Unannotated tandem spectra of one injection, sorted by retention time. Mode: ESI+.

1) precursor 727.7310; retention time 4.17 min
- 86.0943 [6]
- 120.0795 [5]
- 187.1439 [100]
- 188.1478 [6]
- 215.1388 [67]
- 216.1429 [6]
- 229.1550 [11]
- 237.1279 [5]
- 242.1470 [5]
- 263.1371 [12]
- 330.1649 [19]
- 350.2148 [5]
- 362.2097 [10]
- 415.2480 [7]
- 429.2394 [6]
- 489.2798 [12]
- 500.2624 [5]
- 517.2775 [34]
- 573.2715 [7]
- 591.2705 [5]
- 648.3724 [4]
- 656.0236 [5]
- 688.3705 [5]
- 694.0551 [7]
- 702.3956 [5]
- 725.3810 [11]
- 726.1374 [8]
- 727.7296 [52]

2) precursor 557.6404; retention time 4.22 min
- 84.0432 [22]
- 120.0813 [54]
- 129.1009 [47]
- 132.1002 [39]
- 159.0909 [22]
- 166.1004 [22]
- 201.1202 [35]
- 205.0956 [23]
- 213.1572 [23]
- 215.1391 [47]
- 228.1317 [19]
- 229.1524 [71]
- 230.0779 [40]
- 233.1489 [100]
- 262.1677 [22]
- 263.1404 [21]
- 272.1734 [24]
- 276.1340 [49]
- 277.1352 [24]
- 314.2089 [20]
- 318.1791 [28]
- 328.2207 [22]
- 343.1576 [31]
- 372.1972 [20]
- 386.1724 [23]
- 437.2528 [21]
- 547.7770 [29]
- 555.2899 [23]

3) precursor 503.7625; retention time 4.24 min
- 86.0981 [9]
- 110.0716 [5]
- 120.0821 [10]
- 129.1011 [5]
- 132.1005 [12]
- 155.1171 [6]
- 166.0855 [8]
- 183.1113 [10]
- 187.1417 [8]
- 200.1384 [100]
- 201.1221 [11]
- 227.1751 [5]
- 228.1331 [58]
- 229.1189 [6]
- 230.0765 [5]
- 255.1350 [6]
- 263.1027 [7]
- 263.1372 [5]
- 272.1694 [5]
- 277.1177 [5]
- 279.1700 [35]
- 282.1780 [7]
- 302.1489 [11]
- 324.1884 [6]
- 329.1442 [16]
- 341.2170 [41]
- 402.2411 [5]
- 442.2256 [8]

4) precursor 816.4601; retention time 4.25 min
- 159.0892 [13]
- 229.1570 [8]
- 272.1752 [17]
- 277.1161 [9]
- 297.1538 [9]
- 300.1687 [13]
- 315.1632 [33]
- 316.1703 [8]
- 400.2543 [13]
- 414.2125 [9]
- 428.2482 [18]
- 429.2572 [9]
- 473.2467 [11]
- 483.2332 [8]
- 501.2454 [25]
- 502.2399 [13]
- 517.2993 [20]
- 569.3194 [8]
- 586.3370 [22]
- 587.3281 [9]
- 596.3161 [22]
- 597.3204 [13]
- 614.3313 [37]
- 615.3350 [13]
- 699.4078 [12]
- 709.3994 [13]
- 727.4116 [24]
- 816.4606 [100]

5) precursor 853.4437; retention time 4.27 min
- 86.0955 [18]
- 136.0723 [16]
- 187.1060 [14]
- 187.1427 [34]
- 215.1355 [40]
- 216.0950 [13]
- 315.1619 [12]
- 330.1695 [13]
- 334.1765 [17]
- 354.1683 [16]
- 458.2382 [13]
- 480.2277 [17]
- 514.2788 [16]
- 612.2997 [13]
- 705.3475 [16]
- 725.3959 [22]
- 807.9937 [14]
- 817.4745 [13]
- 849.4059 [13]
- 849.4856 [26]
- 849.9679 [24]
- 850.4571 [24]
- 850.7852 [58]
- 851.1290 [100]
- 851.3770 [17]
- 851.4700 [55]
- 851.7913 [22]
- 853.4498 [69]

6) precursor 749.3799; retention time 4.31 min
- 120.0794 [4]
- 136.0763 [10]
- 157.0964 [9]
- 185.0905 [18]
- 187.1087 [8]
- 229.1522 [13]
- 243.1359 [4]
- 249.1257 [11]
- 263.1373 [18]
- 279.1710 [6]
- 315.1622 [5]
- 342.1969 [5]
- 343.1974 [5]
- 348.1578 [14]
- 349.1545 [10]
- 373.1717 [5]
- 445.1985 [5]
- 468.2376 [4]
- 486.2516 [6]
- 487.2597 [5]
- 638.8081 [4]
- 687.6890 [7]
- 688.3588 [5]
- 745.4243 [22]
- 746.4260 [24]
- 747.3692 [8]
- 747.4319 [11]
- 749.3809 [100]

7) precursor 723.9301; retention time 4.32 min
- 86.0950 [8]
- 120.0809 [11]
- 136.0737 [4]
- 143.1159 [5]
- 187.1429 [100]
- 188.1491 [11]
- 212.1024 [7]
- 215.1380 [59]
- 216.1415 [9]
- 229.1534 [11]
- 312.1523 [5]
- 316.1486 [15]
- 317.1798 [5]
- 330.1653 [16]
- 349.1512 [7]
- 377.1435 [8]
- 429.2306 [10]
- 436.7641 [4]
- 509.8190 [5]
- 539.2604 [5]
- 573.2750 [6]
- 591.2780 [8]
- 694.3932 [5]
- 721.3815 [7]
- 721.7233 [6]
- 722.3273 [6]
- 722.4103 [5]
- 723.9261 [7]

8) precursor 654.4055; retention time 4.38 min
- 86.0983 [11]
- 120.0806 [13]
- 129.1013 [13]
- 132.1012 [15]
- 166.0855 [12]
- 185.1649 [13]
- 200.1389 [41]
- 201.1263 [20]
- 215.1384 [17]
- 227.1724 [10]
- 228.1318 [23]
- 229.1146 [49]
- 229.1506 [12]
- 263.1369 [19]
- 300.1568 [13]
- 313.2249 [22]
- 314.2236 [16]
- 341.2165 [67]
- 342.2025 [100]
- 343.2080 [27]
- 413.2333 [14]
- 440.2830 [22]
- 441.2677 [33]
- 442.2734 [15]
- 483.7970 [10]
- 548.7960 [10]
- 570.3629 [20]
- 654.4069 [12]

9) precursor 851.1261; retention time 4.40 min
- 101.0705 [7]
- 159.0770 [8]
- 187.1448 [45]
- 197.1184 [7]
- 215.1377 [47]
- 216.1408 [7]
- 276.1342 [6]
- 330.1641 [18]
- 342.2018 [6]
- 387.1945 [6]
- 413.2420 [24]
- 444.2065 [7]
- 474.2705 [6]
- 558.2159 [7]
- 573.2709 [7]
- 574.2895 [19]
- 575.3119 [10]
- 702.2856 [8]
- 704.3456 [9]
- 705.3652 [10]
- 807.9883 [12]
- 842.4753 [9]
- 845.1246 [8]
- 846.4630 [7]
- 847.9656 [6]
- 849.1210 [41]
- 849.4562 [75]
- 851.1281 [100]

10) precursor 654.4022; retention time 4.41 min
- 110.0735 [13]
- 136.0722 [11]
- 143.1215 [14]
- 201.1219 [24]
- 211.1425 [14]
- 215.1362 [26]
- 228.1341 [14]
- 229.1171 [67]
- 229.1529 [17]
- 230.1164 [23]
- 235.1059 [14]
- 263.1394 [17]
- 287.1373 [12]
- 304.1642 [16]
- 313.1538 [14]
- 314.2088 [11]
- 342.2011 [100]
- 413.2694 [11]
- 434.2739 [22]
- 441.2699 [60]
- 484.3017 [14]
- 512.2627 [11]
- 548.7840 [14]
- 565.2585 [12]
- 570.3616 [14]
- 651.3258 [14]
- 651.3546 [14]
- 652.3551 [17]

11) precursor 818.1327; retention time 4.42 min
- 120.0810 [45]
- 132.1034 [13]
- 185.0989 [15]
- 187.1438 [79]
- 188.1505 [12]
- 199.1805 [11]
- 215.1380 [44]
- 318.1348 [15]
- 328.2230 [12]
- 344.1703 [12]
- 445.2414 [15]
- 457.2571 [14]
- 557.3344 [12]
- 571.2930 [16]
- 572.2998 [14]
- 685.3334 [12]
- 685.3779 [15]
- 738.9160 [13]
- 776.8558 [12]
- 810.8588 [12]
- 813.3829 [19]
- 813.9843 [13]
- 814.1259 [27]
- 814.4109 [12]
- 814.9804 [15]
- 815.4741 [17]
- 816.4790 [51]
- 818.1324 [100]

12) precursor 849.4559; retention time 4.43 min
- 187.1440 [15]
- 197.1243 [17]
- 213.1666 [18]
- 216.1394 [12]
- 299.1794 [14]
- 364.1548 [15]
- 369.2089 [12]
- 415.2586 [13]
- 574.2825 [14]
- 601.2880 [18]
- 679.6605 [12]
- 721.9005 [13]
- 732.4021 [12]
- 790.9229 [24]
- 792.3963 [13]
- 808.0027 [19]
- 816.4590 [14]
- 834.7603 [14]
- 843.8765 [13]
- 845.4414 [24]
- 845.9548 [21]
- 846.4612 [44]
- 846.9491 [45]
- 847.1059 [16]
- 847.3762 [23]
- 847.4695 [23]
- 847.7841 [19]
- 849.4507 [100]

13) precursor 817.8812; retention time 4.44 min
- 120.0822 [44]
- 159.0926 [13]
- 187.1425 [73]
- 188.1475 [13]
- 215.1424 [25]
- 217.1165 [13]
- 229.1535 [21]
- 386.1638 [14]
- 415.1935 [12]
- 426.2297 [13]
- 445.2437 [12]
- 553.2980 [14]
- 557.3286 [23]
- 632.3408 [17]
- 684.3885 [25]
- 685.3814 [26]
- 806.3734 [12]
- 810.8926 [11]
- 811.1350 [12]
- 811.3884 [16]
- 813.3800 [16]
- 813.6348 [14]
- 813.8786 [21]
- 814.6293 [11]
- 815.4244 [16]
- 815.4990 [26]
- 815.9726 [14]
- 817.8812 [100]

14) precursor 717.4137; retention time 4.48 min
- 227.1753 [11]
- 229.1517 [15]
- 245.1300 [10]
- 246.0886 [46]
- 263.1365 [17]
- 341.2161 [10]
- 358.2144 [31]
- 359.1721 [74]
- 359.2197 [12]
- 360.1749 [18]
- 360.2146 [17]
- 440.2826 [28]
- 444.2647 [18]
- 458.2415 [29]
- 471.2969 [27]
- 472.2598 [71]
- 473.2650 [22]
- 487.2663 [10]
- 543.3257 [13]
- 554.2995 [11]
- 570.3552 [17]
- 571.3242 [93]
- 571.3838 [9]
- 572.3298 [32]
- 600.3403 [23]
- 602.3466 [9]
- 714.3573 [12]
- 717.4183 [100]

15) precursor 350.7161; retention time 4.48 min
- 86.0972 [19]
- 101.0702 [8]
- 106.0659 [7]
- 114.0357 [11]
- 118.0877 [7]
- 129.0622 [5]
- 141.1028 [4]
- 156.1047 [5]
- 160.0423 [9]
- 184.0927 [6]
- 184.1155 [4]
- 197.1258 [8]
- 198.1270 [10]
- 199.1757 [7]
- 201.1221 [100]
- 202.1267 [15]
- 214.1514 [7]
- 225.1221 [5]
- 229.1177 [59]
- 230.1241 [6]
- 237.1622 [4]
- 242.1486 [9]
- 279.1696 [4]
- 298.1610 [8]
- 315.1888 [6]
- 326.1596 [4]
- 342.2009 [7]
- 343.1893 [9]

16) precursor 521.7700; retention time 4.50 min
- 86.0947 [7]
- 102.0564 [5]
- 103.0563 [4]
- 120.0803 [100]
- 121.0802 [6]
- 136.0724 [8]
- 157.1057 [4]
- 166.0856 [12]
- 184.0712 [7]
- 187.1082 [7]
- 217.1373 [11]
- 229.1541 [4]
- 245.1294 [17]
- 249.1226 [20]
- 250.1295 [5]
- 251.1183 [5]
- 263.1405 [16]
- 267.1327 [10]
- 268.1379 [4]
- 279.1660 [16]
- 340.1650 [4]
- 360.1499 [7]
- 417.2556 [22]
- 479.2253 [5]
- 504.2557 [5]
- 512.7662 [11]
- 513.2686 [5]
- 513.7653 [5]

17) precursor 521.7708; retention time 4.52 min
- 120.0815 [100]
- 121.0847 [23]
- 159.0898 [6]
- 159.1100 [6]
- 166.0881 [6]
- 183.1529 [6]
- 184.0701 [6]
- 200.1367 [6]
- 213.0856 [9]
- 214.1205 [5]
- 217.1381 [18]
- 245.1289 [19]
- 245.1856 [5]
- 249.1219 [22]
- 250.1269 [8]
- 263.1378 [20]
- 267.1370 [18]
- 270.1873 [7]
- 279.1684 [10]
- 340.1630 [5]
- 354.2143 [6]
- 358.2090 [7]
- 360.1523 [6]
- 389.2705 [12]
- 417.2594 [28]
- 512.7622 [28]
- 513.2634 [14]
- 514.3149 [5]

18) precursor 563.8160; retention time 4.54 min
- 86.0981 [75]
- 110.0783 [36]
- 120.0821 [82]
- 129.1026 [38]
- 136.0780 [40]
- 141.1019 [48]
- 159.0939 [45]
- 173.1295 [57]
- 197.1291 [59]
- 198.1284 [37]
- 205.0938 [52]
- 225.1215 [45]
- 229.1096 [41]
- 229.1551 [49]
- 230.1545 [48]
- 279.1693 [37]
- 285.1357 [35]
- 294.1447 [45]
- 302.1486 [100]
- 312.1589 [71]
- 351.7050 [52]
- 384.1971 [38]
- 397.2456 [49]
- 408.2395 [62]
- 497.2618 [36]
- 510.2523 [39]
- 545.7750 [40]
- 555.8214 [40]

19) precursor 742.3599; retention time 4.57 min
- 86.0973 [18]
- 120.0803 [28]
- 159.0928 [17]
- 215.1383 [45]
- 229.1201 [18]
- 229.1489 [24]
- 246.0883 [24]
- 333.1196 [17]
- 342.2337 [16]
- 356.2218 [16]
- 371.2067 [20]
- 372.2119 [21]
- 398.1787 [16]
- 399.1753 [18]
- 438.2217 [18]
- 518.2572 [21]
- 527.2975 [17]
- 662.3584 [18]
- 668.7987 [22]
- 677.3160 [22]
- 697.3238 [16]
- 714.5253 [16]
- 739.4232 [18]
- 740.0272 [21]
- 740.2797 [21]
- 740.4122 [47]
- 740.6449 [17]
- 742.3582 [100]

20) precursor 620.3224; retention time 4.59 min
- 120.0823 [23]
- 129.1017 [13]
- 159.0873 [17]
- 199.1789 [9]
- 207.1126 [100]
- 208.1138 [22]
- 215.1394 [15]
- 219.1494 [12]
- 228.1334 [12]
- 229.1207 [15]
- 229.1546 [10]
- 235.1079 [99]
- 236.1317 [11]
- 247.1078 [9]
- 263.1377 [10]
- 268.1647 [9]
- 279.1737 [12]
- 288.2041 [17]
- 302.1487 [15]
- 329.1425 [15]
- 334.1753 [22]
- 417.2417 [23]
- 503.2706 [17]
- 563.2458 [12]
- 564.3107 [36]
- 565.3073 [10]
- 597.8191 [10]
- 620.3209 [44]

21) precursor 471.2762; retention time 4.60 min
- 86.0940 [10]
- 120.0803 [42]
- 121.0853 [9]
- 129.1098 [7]
- 159.0903 [8]
- 188.0331 [7]
- 200.1844 [8]
- 227.1703 [7]
- 229.1525 [100]
- 230.1573 [25]
- 231.1632 [7]
- 233.1677 [13]
- 243.1404 [12]
- 246.0932 [7]
- 252.1256 [8]
- 261.1580 [19]
- 270.1952 [8]
- 285.1533 [8]
- 292.1317 [7]
- 314.2136 [9]
- 342.2075 [11]
- 357.2131 [8]
- 374.1409 [12]
- 417.2603 [11]
- 424.2471 [9]
- 455.2951 [8]
- 459.2315 [8]
- 467.2945 [7]

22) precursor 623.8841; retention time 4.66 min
- 86.0954 [13]
- 132.1074 [12]
- 136.0802 [11]
- 173.0909 [12]
- 181.0943 [11]
- 185.1631 [12]
- 186.1210 [10]
- 187.1442 [46]
- 188.1467 [11]
- 197.1280 [13]
- 213.0898 [11]
- 215.1373 [81]
- 216.1459 [13]
- 229.1536 [14]
- 243.1368 [15]
- 247.1108 [100]
- 261.1505 [14]
- 263.1357 [13]
- 268.1288 [10]
- 270.1465 [10]
- 302.1724 [21]
- 339.1751 [16]
- 369.2139 [23]
- 408.2200 [11]
- 534.7100 [12]
- 570.5963 [12]
- 583.3613 [11]
- 622.0222 [19]

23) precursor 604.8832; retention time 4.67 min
- 86.0962 [28]
- 120.0667 [10]
- 120.0815 [16]
- 165.0991 [9]
- 189.0910 [10]
- 201.1208 [10]
- 216.0917 [9]
- 227.1763 [8]
- 229.1168 [9]
- 229.1530 [100]
- 230.1568 [24]
- 231.1739 [18]
- 261.1553 [9]
- 263.1283 [12]
- 300.1528 [29]
- 328.2333 [15]
- 374.2485 [10]
- 411.1847 [9]
- 437.7289 [8]
- 456.3047 [12]
- 456.3698 [10]
- 496.2510 [8]
- 531.7711 [12]
- 568.3812 [14]
- 575.5085 [9]
- 584.3275 [9]
- 598.3063 [12]
- 602.3125 [9]

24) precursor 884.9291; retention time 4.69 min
- 202.0779 [9]
- 215.1420 [9]
- 230.1532 [9]
- 246.1438 [10]
- 274.0966 [11]
- 341.2198 [11]
- 349.1474 [12]
- 363.1538 [22]
- 434.1857 [10]
- 448.2222 [17]
- 461.1913 [9]
- 547.3345 [9]
- 598.2875 [9]
- 627.2865 [12]
- 673.6152 [10]
- 756.3356 [12]
- 767.3709 [9]
- 784.3992 [9]
- 796.8878 [14]
- 797.3842 [8]
- 832.4016 [11]
- 856.7245 [9]
- 859.7952 [9]
- 873.4216 [9]
- 879.4305 [8]
- 881.4796 [9]
- 882.9319 [9]
- 884.9279 [100]

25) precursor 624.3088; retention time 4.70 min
- 86.1031 [3]
- 120.0809 [6]
- 136.0726 [5]
- 159.0870 [3]
- 185.1650 [22]
- 187.1459 [5]
- 201.1289 [3]
- 213.1601 [11]
- 214.1594 [4]
- 215.1375 [5]
- 229.1541 [6]
- 244.1344 [3]
- 247.1097 [100]
- 248.1161 [8]
- 249.1045 [6]
- 258.1451 [3]
- 261.1606 [4]
- 328.1896 [6]
- 394.8133 [4]
- 398.2131 [4]
- 447.2507 [3]
- 487.2635 [6]
- 529.1988 [3]
- 549.7865 [4]
- 554.5688 [3]
- 620.5478 [3]
- 622.0249 [7]
- 624.3065 [6]

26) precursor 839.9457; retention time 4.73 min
- 120.0835 [18]
- 187.0708 [16]
- 216.0947 [14]
- 276.1188 [13]
- 349.1522 [34]
- 381.1778 [41]
- 412.2177 [16]
- 440.2167 [24]
- 448.2203 [21]
- 494.2620 [33]
- 511.2838 [17]
- 539.2837 [56]
- 540.2867 [19]
- 592.8170 [19]
- 649.3671 [11]
- 703.8608 [28]
- 756.9179 [18]
- 757.4102 [31]
- 757.9021 [12]
- 796.9017 [19]
- 797.3956 [22]
- 797.8876 [11]
- 830.4280 [22]
- 830.4877 [15]
- 830.9432 [15]
- 831.9442 [17]
- 836.4604 [14]
- 839.9474 [100]

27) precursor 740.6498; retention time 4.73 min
- 126.0529 [26]
- 129.1039 [24]
- 136.0742 [32]
- 138.0549 [36]
- 159.0879 [27]
- 166.0854 [32]
- 187.1088 [26]
- 189.0815 [28]
- 204.0825 [24]
- 215.1367 [45]
- 229.1265 [27]
- 246.0904 [29]
- 247.0947 [41]
- 288.2031 [25]
- 333.1220 [45]
- 414.7191 [27]
- 443.2776 [25]
- 462.1896 [34]
- 480.2170 [28]
- 564.3141 [65]
- 602.6566 [26]
- 620.3248 [31]
- 677.3198 [35]
- 677.8268 [100]
- 688.9933 [27]
- 722.7444 [28]
- 733.8536 [26]
- 734.3616 [35]

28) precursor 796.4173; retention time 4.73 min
- 136.0748 [17]
- 229.1566 [14]
- 279.1728 [22]
- 342.2021 [11]
- 346.1280 [14]
- 372.1725 [12]
- 407.7422 [12]
- 408.2479 [15]
- 435.2662 [13]
- 459.2064 [19]
- 459.2319 [20]
- 489.2706 [15]
- 572.2986 [18]
- 631.8580 [14]
- 645.3283 [13]
- 645.8515 [14]
- 646.3795 [11]
- 657.3301 [12]
- 657.8370 [17]
- 664.3840 [14]
- 700.3470 [12]
- 702.3892 [23]
- 714.3763 [11]
- 715.3937 [14]
- 793.7663 [17]
- 794.0890 [17]
- 794.4327 [20]
- 796.4184 [100]

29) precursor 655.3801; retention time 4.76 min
- 120.0810 [29]
- 201.1374 [15]
- 212.1030 [53]
- 213.1019 [16]
- 215.1446 [16]
- 228.1369 [21]
- 231.1672 [19]
- 242.1484 [15]
- 243.1341 [24]
- 246.0897 [57]
- 325.1845 [26]
- 341.2180 [18]
- 345.1532 [15]
- 359.1700 [58]
- 440.2854 [20]
- 441.2847 [16]
- 442.2632 [100]
- 443.2645 [33]
- 458.2390 [37]
- 472.2550 [52]
- 473.2646 [30]
- 509.2655 [26]
- 544.3287 [16]
- 554.2983 [20]
- 571.3237 [67]
- 572.3300 [46]
- 573.3245 [21]
- 622.3558 [30]

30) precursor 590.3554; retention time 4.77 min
- 86.1003 [11]
- 132.0982 [15]
- 136.0742 [12]
- 143.1172 [12]
- 200.1365 [43]
- 201.1232 [28]
- 212.1013 [47]
- 213.1558 [18]
- 228.1306 [59]
- 229.1178 [75]
- 229.1490 [12]
- 231.1678 [35]
- 280.1643 [26]
- 313.2217 [30]
- 325.1904 [36]
- 327.1999 [16]
- 341.2172 [81]
- 342.2028 [62]
- 343.2081 [13]
- 412.2853 [13]
- 425.2382 [24]
- 440.2883 [30]
- 441.2802 [24]
- 442.2632 [100]
- 443.2660 [33]
- 509.2777 [30]
- 510.2695 [14]
- 511.2814 [13]

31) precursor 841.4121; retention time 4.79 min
- 120.0800 [5]
- 159.0725 [5]
- 187.0705 [5]
- 201.0851 [5]
- 202.0856 [8]
- 258.1095 [6]
- 276.1201 [18]
- 331.1413 [7]
- 347.1574 [12]
- 349.1519 [18]
- 350.1531 [6]
- 448.2174 [16]
- 449.2142 [5]
- 616.3469 [8]
- 677.2906 [4]
- 703.8433 [9]
- 704.3641 [5]
- 741.3781 [4]
- 782.9104 [4]
- 790.3815 [5]
- 791.3917 [4]
- 796.8826 [9]
- 797.3958 [7]
- 832.9044 [5]
- 838.4379 [6]
- 838.9852 [4]
- 839.4435 [7]
- 841.4116 [100]

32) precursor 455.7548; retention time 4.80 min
- 120.0829 [6]
- 169.1331 [16]
- 170.1332 [9]
- 178.0373 [4]
- 187.1423 [5]
- 199.1755 [6]
- 214.0889 [5]
- 216.1342 [5]
- 229.1538 [100]
- 230.1553 [6]
- 231.1091 [11]
- 233.1636 [7]
- 251.1392 [7]
- 259.1096 [12]
- 288.1322 [17]
- 311.1713 [5]
- 316.1304 [23]
- 317.1361 [6]
- 317.1763 [5]
- 325.1806 [8]
- 328.1195 [5]
- 345.1570 [19]
- 347.2008 [5]
- 373.1480 [29]
- 374.1483 [5]
- 396.2650 [4]
- 424.2473 [6]
- 426.2733 [5]

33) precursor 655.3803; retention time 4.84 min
- 120.0789 [10]
- 212.1025 [37]
- 228.1335 [11]
- 229.1542 [11]
- 231.1686 [13]
- 246.0895 [52]
- 280.1635 [11]
- 325.1860 [25]
- 341.2182 [16]
- 359.1742 [100]
- 360.1796 [13]
- 425.2468 [11]
- 440.2849 [20]
- 442.2656 [100]
- 443.2682 [18]
- 444.2646 [16]
- 455.2305 [9]
- 458.2409 [32]
- 472.2559 [76]
- 473.2632 [17]
- 474.2587 [11]
- 509.2724 [29]
- 543.3330 [17]
- 554.2987 [15]
- 571.3261 [76]
- 572.3300 [25]
- 622.3530 [23]
- 623.3586 [10]

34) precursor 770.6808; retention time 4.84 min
- 120.0801 [100]
- 184.0724 [16]
- 211.1474 [22]
- 267.1324 [42]
- 268.1324 [15]
- 358.2106 [17]
- 383.1530 [16]
- 401.1613 [25]
- 477.2688 [97]
- 478.2756 [18]
- 539.3096 [15]
- 540.3154 [18]
- 549.7975 [21]
- 581.8273 [21]
- 609.3283 [93]
- 609.8307 [83]
- 610.3304 [42]
- 633.3707 [18]
- 638.3654 [31]
- 638.8694 [19]
- 687.8952 [27]
- 740.9185 [15]
- 743.9382 [22]
- 745.4384 [15]
- 746.4571 [31]
- 749.4036 [17]
- 766.1684 [35]
- 766.4409 [20]

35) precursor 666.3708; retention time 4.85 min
- 120.0808 [22]
- 212.1054 [24]
- 215.1398 [18]
- 229.1516 [14]
- 231.1680 [15]
- 246.0897 [79]
- 248.0921 [18]
- 265.1006 [14]
- 325.1896 [21]
- 341.2162 [15]
- 359.1712 [100]
- 360.1826 [17]
- 361.1798 [18]
- 427.2383 [15]
- 442.2687 [57]
- 443.2640 [18]
- 444.2605 [17]
- 455.2311 [15]
- 458.2486 [21]
- 472.2567 [50]
- 473.2593 [17]
- 551.2787 [22]
- 554.2957 [16]
- 571.3268 [70]
- 572.3224 [37]
- 573.3431 [15]
- 593.3021 [14]
- 666.3708 [77]

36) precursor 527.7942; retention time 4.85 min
- 86.0940 [22]
- 132.1001 [35]
- 136.0753 [100]
- 137.0814 [11]
- 181.0861 [8]
- 185.1638 [9]
- 213.1570 [9]
- 242.1466 [20]
- 243.1320 [23]
- 249.1589 [30]
- 256.1623 [12]
- 265.1157 [7]
- 277.1532 [30]
- 295.1644 [69]
- 296.1613 [22]
- 342.1976 [10]
- 348.1902 [24]
- 349.1970 [11]
- 355.2319 [18]
- 376.2226 [11]
- 377.2224 [7]
- 406.1985 [8]
- 419.2269 [20]
- 461.2710 [9]
- 477.2464 [11]
- 490.2957 [10]
- 518.2962 [16]
- 519.2897 [11]

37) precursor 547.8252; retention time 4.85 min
- 86.0967 [8]
- 136.0779 [4]
- 159.0906 [4]
- 173.1296 [15]
- 201.1233 [20]
- 211.1463 [3]
- 229.1145 [3]
- 229.1537 [100]
- 230.1575 [17]
- 241.1927 [5]
- 268.1664 [3]
- 269.1895 [4]
- 300.1725 [6]
- 301.1704 [4]
- 314.2023 [3]
- 321.1730 [6]
- 355.1645 [4]
- 397.2228 [3]
- 400.1909 [3]
- 410.2759 [4]
- 429.2279 [3]
- 436.6986 [3]
- 439.2963 [4]
- 468.2563 [7]
- 486.2592 [6]
- 490.2326 [3]
- 518.2939 [3]
- 524.3162 [3]

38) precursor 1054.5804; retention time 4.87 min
- 86.0985 [9]
- 159.0917 [7]
- 204.0885 [6]
- 315.0983 [5]
- 348.1984 [6]
- 355.2314 [6]
- 366.1446 [5]
- 405.2155 [7]
- 419.2334 [7]
- 484.2763 [8]
- 490.2979 [12]
- 518.2946 [38]
- 555.3069 [6]
- 631.3793 [25]
- 632.3936 [10]
- 647.3279 [9]
- 661.3458 [5]
- 732.4234 [8]
- 760.4253 [41]
- 761.4269 [20]
- 778.4346 [5]
- 824.4137 [9]
- 870.1674 [6]
- 895.4830 [6]
- 923.4834 [29]
- 924.4860 [19]
- 1011.9037 [7]
- 1054.5840 [100]

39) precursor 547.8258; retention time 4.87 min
- 110.0745 [4]
- 120.0816 [5]
- 128.1112 [6]
- 136.0779 [4]
- 155.0816 [5]
- 166.0818 [5]
- 173.1276 [17]
- 183.1491 [12]
- 201.1228 [13]
- 229.1557 [100]
- 229.2164 [4]
- 230.1570 [9]
- 266.1758 [4]
- 268.1655 [4]
- 269.1644 [4]
- 269.1884 [4]
- 270.1092 [3]
- 326.2101 [5]
- 362.1906 [4]
- 371.2313 [8]
- 399.6846 [3]
- 410.2790 [4]
- 457.7443 [4]
- 468.2376 [6]
- 486.2599 [4]
- 497.3002 [6]
- 525.2628 [5]
- 536.3168 [5]

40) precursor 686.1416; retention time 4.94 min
- 120.0793 [27]
- 129.1006 [22]
- 159.0923 [60]
- 160.0948 [14]
- 166.0881 [100]
- 167.0901 [15]
- 229.1554 [18]
- 234.1205 [14]
- 279.1713 [21]
- 283.1353 [14]
- 310.6986 [14]
- 331.1705 [14]
- 417.2112 [15]
- 441.2520 [14]
- 527.1912 [15]
- 533.2657 [13]
- 592.3716 [14]
- 615.2726 [17]
- 648.3412 [21]
- 651.7466 [16]
- 654.9572 [20]
- 655.1334 [23]
- 665.6068 [22]
- 681.3759 [21]
- 682.3643 [18]
- 682.4993 [14]
- 682.8478 [14]
- 686.1500 [16]

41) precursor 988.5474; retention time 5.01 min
- 138.0562 [7]
- 147.0803 [9]
- 182.0772 [7]
- 251.0998 [7]
- 264.1324 [7]
- 266.1231 [7]
- 340.1941 [7]
- 454.2872 [7]
- 623.3484 [7]
- 720.9438 [6]
- 745.0432 [6]
- 748.0776 [8]
- 783.4871 [7]
- 835.2242 [8]
- 859.9215 [7]
- 863.7894 [10]
- 869.5567 [6]
- 912.3304 [7]
- 920.4113 [8]
- 966.3817 [9]
- 975.7234 [7]
- 984.4709 [7]
- 984.8487 [8]
- 985.5117 [12]
- 985.6021 [10]
- 986.5255 [7]
- 986.9747 [8]
- 988.5507 [100]

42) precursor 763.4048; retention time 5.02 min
- 86.0979 [18]
- 120.0812 [75]
- 121.0814 [16]
- 136.0764 [27]
- 166.0854 [100]
- 189.1223 [21]
- 203.0624 [20]
- 213.1602 [21]
- 215.1359 [54]
- 217.1372 [17]
- 229.1549 [63]
- 245.1320 [20]
- 279.1737 [21]
- 316.1444 [17]
- 373.1459 [19]
- 403.1847 [21]
- 458.2351 [33]
- 459.2345 [18]
- 486.2306 [51]
- 502.7725 [15]
- 571.2439 [16]
- 599.3173 [44]
- 617.2531 [17]
- 739.4460 [21]
- 760.0894 [23]
- 760.7421 [30]
- 761.0684 [16]
- 761.7474 [16]

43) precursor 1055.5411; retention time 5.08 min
- 204.0889 [5]
- 412.2795 [7]
- 438.2236 [5]
- 449.3152 [5]
- 498.3008 [5]
- 504.2922 [5]
- 658.2705 [6]
- 665.3857 [6]
- 672.3826 [6]
- 734.2529 [5]
- 736.3676 [5]
- 790.5505 [5]
- 793.5549 [5]
- 860.2294 [5]
- 888.4617 [5]
- 899.1280 [5]
- 919.3973 [5]
- 922.2006 [5]
- 943.4655 [5]
- 959.5193 [5]
- 981.9983 [5]
- 988.9615 [5]
- 1017.9492 [5]
- 1035.2612 [6]
- 1052.9388 [6]
- 1053.5548 [5]
- 1054.0023 [5]
- 1055.5406 [100]

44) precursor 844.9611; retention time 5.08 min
- 217.1363 [25]
- 245.1282 [15]
- 346.1983 [26]
- 459.2748 [14]
- 501.2320 [15]
- 546.3113 [14]
- 614.3128 [35]
- 615.3203 [16]
- 615.8307 [25]
- 616.3295 [15]
- 660.3568 [18]
- 661.3552 [13]
- 663.8561 [18]
- 672.3696 [16]
- 672.8605 [25]
- 725.6186 [12]
- 727.3941 [21]
- 728.9005 [21]
- 729.4077 [23]
- 729.9007 [19]
- 782.3782 [13]
- 786.4269 [18]
- 787.4285 [14]
- 836.4518 [13]
- 841.6994 [14]
- 842.6525 [12]
- 843.1230 [19]
- 844.9622 [100]

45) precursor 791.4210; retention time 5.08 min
- 120.0789 [12]
- 129.0999 [15]
- 187.1088 [21]
- 201.1351 [10]
- 221.1130 [22]
- 269.1202 [10]
- 355.2358 [15]
- 412.2836 [12]
- 488.2937 [13]
- 587.2970 [11]
- 590.3198 [12]
- 603.5323 [26]
- 605.5475 [56]
- 606.5474 [39]
- 610.7792 [11]
- 663.3660 [17]
- 733.7275 [11]
- 741.6516 [11]
- 747.8970 [12]
- 760.4236 [10]
- 780.4058 [11]
- 782.4435 [16]
- 788.4614 [14]
- 789.0716 [11]
- 789.5559 [17]
- 789.7129 [17]
- 789.7468 [24]
- 791.4175 [100]

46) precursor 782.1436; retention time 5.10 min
- 120.0800 [100]
- 132.0770 [20]
- 156.0742 [16]
- 169.1326 [12]
- 226.0789 [22]
- 240.0974 [13]
- 243.1062 [54]
- 276.1339 [17]
- 373.1350 [13]
- 391.1575 [15]
- 487.1747 [25]
- 488.7139 [17]
- 520.1992 [23]
- 587.2378 [14]
- 615.2355 [36]
- 617.2611 [41]
- 617.7630 [12]
- 666.8603 [23]
- 667.3605 [13]
- 714.3083 [31]
- 715.3144 [23]
- 716.3975 [19]
- 716.8931 [33]
- 772.9438 [15]
- 773.4272 [12]
- 777.6395 [12]
- 777.8793 [12]
- 782.1391 [85]

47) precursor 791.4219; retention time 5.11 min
- 144.0602 [8]
- 166.0830 [15]
- 173.1234 [9]
- 187.1112 [11]
- 215.1500 [8]
- 229.1567 [9]
- 340.2544 [11]
- 341.1814 [8]
- 416.2648 [10]
- 435.2242 [8]
- 440.7214 [9]
- 508.2351 [8]
- 564.2542 [9]
- 585.6385 [8]
- 603.5334 [9]
- 605.5526 [51]
- 606.5481 [23]
- 608.5857 [12]
- 710.0123 [8]
- 723.9780 [10]
- 725.4152 [9]
- 728.0590 [10]
- 729.5900 [12]
- 753.8735 [9]
- 762.4072 [11]
- 766.1690 [8]
- 789.7335 [22]
- 791.4231 [100]

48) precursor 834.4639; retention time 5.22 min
- 86.0980 [13]
- 120.0795 [9]
- 217.0932 [11]
- 234.1215 [14]
- 322.1382 [37]
- 390.1690 [12]
- 445.2727 [9]
- 450.2387 [42]
- 451.2383 [16]
- 519.2224 [19]
- 563.3207 [28]
- 662.3851 [25]
- 663.3962 [24]
- 703.9139 [9]
- 720.1663 [10]
- 746.9130 [11]
- 748.3489 [9]
- 749.4969 [9]
- 769.6794 [10]
- 771.2183 [10]
- 775.4625 [17]
- 775.9470 [9]
- 776.4909 [8]
- 779.3755 [16]
- 801.9634 [10]
- 830.9270 [9]
- 832.5658 [10]
- 834.4685 [100]

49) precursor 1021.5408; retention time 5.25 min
- 216.1038 [10]
- 244.1275 [7]
- 260.1060 [9]
- 323.1547 [8]
- 326.1441 [8]
- 330.1906 [9]
- 339.2831 [9]
- 401.2067 [8]
- 446.2510 [9]
- 486.3349 [8]
- 601.3747 [7]
- 617.9711 [8]
- 711.3509 [7]
- 801.1630 [8]
- 824.2297 [10]
- 834.8785 [7]
- 840.0652 [10]
- 865.1153 [10]
- 940.1550 [8]
- 974.5383 [8]
- 988.8559 [8]
- 1009.0543 [9]
- 1012.0260 [8]
- 1018.5219 [9]
- 1019.5049 [9]
- 1019.7509 [8]
- 1019.9343 [8]
- 1021.5367 [100]

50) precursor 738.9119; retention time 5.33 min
- 86.0977 [12]
- 120.0784 [12]
- 129.1065 [12]
- 132.0997 [14]
- 171.1127 [19]
- 215.1404 [12]
- 217.0907 [7]
- 243.1337 [100]
- 244.1375 [16]
- 261.1431 [46]
- 284.1949 [11]
- 306.1242 [16]
- 314.1738 [11]
- 357.2193 [8]
- 374.2291 [21]
- 375.2280 [12]
- 413.2399 [20]
- 543.2959 [8]
- 552.2986 [15]
- 571.0934 [9]
- 576.3052 [16]
- 590.7538 [10]
- 608.8372 [8]
- 673.3748 [17]
- 673.8771 [12]
- 687.3879 [8]
- 689.3907 [14]
- 690.8242 [8]

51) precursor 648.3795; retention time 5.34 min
- 173.1305 [5]
- 183.1447 [5]
- 202.0792 [8]
- 217.1369 [18]
- 219.1439 [8]
- 229.1544 [100]
- 230.1591 [13]
- 245.1318 [8]
- 246.0897 [8]
- 307.1451 [4]
- 315.1682 [12]
- 317.1510 [5]
- 342.2319 [5]
- 346.1744 [5]
- 363.1728 [9]
- 428.2514 [8]
- 442.2717 [6]
- 467.2574 [4]
- 485.2741 [8]
- 488.2855 [5]
- 545.2366 [5]
- 571.3632 [5]
- 598.3488 [11]
- 599.3542 [6]
- 613.3610 [5]
- 625.8260 [6]
- 629.3408 [5]
- 640.3654 [7]

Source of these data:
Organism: Homo sapiens
Instrument: maXis
Preparation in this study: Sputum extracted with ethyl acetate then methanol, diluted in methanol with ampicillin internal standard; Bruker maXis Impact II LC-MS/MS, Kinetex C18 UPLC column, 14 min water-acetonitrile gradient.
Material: sputum
Method: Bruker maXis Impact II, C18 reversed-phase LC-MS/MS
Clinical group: cystic fibrosis
Extract: ethyl acetate and methanol
Study: Longitudinal CF Sputum Samples
